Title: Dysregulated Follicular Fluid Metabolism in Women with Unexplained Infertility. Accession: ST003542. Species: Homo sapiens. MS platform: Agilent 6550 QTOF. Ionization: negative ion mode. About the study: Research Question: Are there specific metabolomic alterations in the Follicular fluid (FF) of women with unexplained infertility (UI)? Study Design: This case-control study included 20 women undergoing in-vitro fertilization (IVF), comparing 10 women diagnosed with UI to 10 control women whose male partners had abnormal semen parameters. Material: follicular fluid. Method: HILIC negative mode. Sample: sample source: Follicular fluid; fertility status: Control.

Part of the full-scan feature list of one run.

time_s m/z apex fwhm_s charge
25 266.8265 4.5e2 13 -
25 145.0133 4.3e2 9 -
25 416.6031 4.2e2 9 -
25 414.6126 3.1e2 10 -
26 220.8472 9.8e2 12 -
26 100.9129 5.5e2 5 -
26 247.0384 5.4e2 19 -
26 193.8616 5.0e2 7 -
26 259.0216 3.6e2 18 -
27 241.8921 3.8e2 10 -
27 274.8790 3.4e2 9 -
28 146.9380 8.8e2 20 -
28 136.9129 6.2e2 13 -
28 238.8798 5.3e2 11 -
28 156.9539 5.0e2 18 -
28 420.6037 4.6e2 14 -
28 268.8735 3.6e2 6 -
28 294.8828 3.5e2 11 -
28 253.8261 3.3e2 8 -
30 146.9013 5.5e2 25 -
30 182.9000 5.4e2 20 -
30 182.9534 4.9e2 11 -
30 189.8701 4.8e2 14 -
31 198.9127 1.0e3 22 -
31 232.8367 8.8e2 18 -
31 170.9897 6.0e2 13 -
31 180.8631 5.6e2 10 -
31 313.8810 4.8e2 9 -
32 116.9274 8.9e2 20 -
32 144.9034 7.4e2 10 -
32 181.8386 7.1e2 8 -
32 162.0191 5.5e2 22 -
32 178.8632 5.4e2 11 -
33 239.9020 9.7e2 14 -
33 281.8524 5.5e2 12 -
33 611.1438 4.3e2 25 -
33 210.9472 4.3e2 7 -
33 218.8098 4.2e2 15 -
33 150.8586 2.7e2 4 -
34 230.9544 8.2e2 8 -
34 202.8027 5.6e2 5 -
36 316.8182 4.2e2 18 -
37 229.8715 1.1e3 25 -
42 186.9387 9.8e2 20 -
74 120.0110 9.0e2 24 -
81 310.9283 1.1e3 25 -
81 288.8552 9.9e2 11 -
81 160.0603 9.0e2 11 -
83 366.8781 9.2e2 11 -
83 432.8598 9.1e2 23 -
83 278.9157 8.3e2 37 -
83 478.9520 5.8e2 20 -
85 297.9372 9.8e2 11 -
85 392.8551 8.9e2 35 -
85 308.0581 6.5e2 20 -
85 424.8295 5.3e2 20 -
89 330.9387 1.0e3 13 -
89 216.8075 1.0e3 32 -
89 402.8871 1.0e3 25 -
89 376.9485 8.6e2 16 -
89 292.0345 7.7e2 18 -
89 228.9605 5.9e2 20 -
89 528.9373 5.4e2 13 -
93 123.0071 1.0e3 27 -
93 340.8973 1.0e3 14 -
93 429.0252 9.7e2 25 -
93 478.9000 9.4e2 18 -
93 675.0677 9.2e2 16 -
93 332.8974 7.2e2 18 -
96 315.8333 9.0e2 37 -
96 250.9715 8.6e2 20 -
96 267.8474 8.4e2 36 -
96 336.8913 8.3e2 36 -
96 263.9114 7.8e2 20 -
96 362.8775 7.2e2 14 -
96 232.9425 7.1e2 20 -
96 317.8292 7.0e2 46 -
96 455.9323 7.0e2 17 -
101 253.8267 6.8e2 17 -
103 346.0132 1.0e3 24 -
106 403.9724 1.0e3 13 -
106 175.8274 6.6e2 27 -
110 270.9081 1.1e3 13 -
110 343.8996 9.9e2 20 -
110 297.9832 9.5e2 26 -
110 104.9257 7.9e2 41 -
114 185.8770 1.0e3 39 -
114 121.0293 7.4e2 26 -
114 238.8783 7.2e2 15 -
114 116.9928 5.1e2 24 -
114 154.0614 4.4e2 18 -
114 243.8785 4.2e2 36 -
114 173.0005 4.2e2 23 -
116 225.9095 1.0e3 12 -
116 232.7620 7.6e2 21 -
116 152.8825 5.1e2 25 -
116 125.8979 4.4e2 26 -
116 328.8048 4.4e2 26 -
119 355.0090 1.1e3 20 -
119 344.9782 7.6e2 12 -
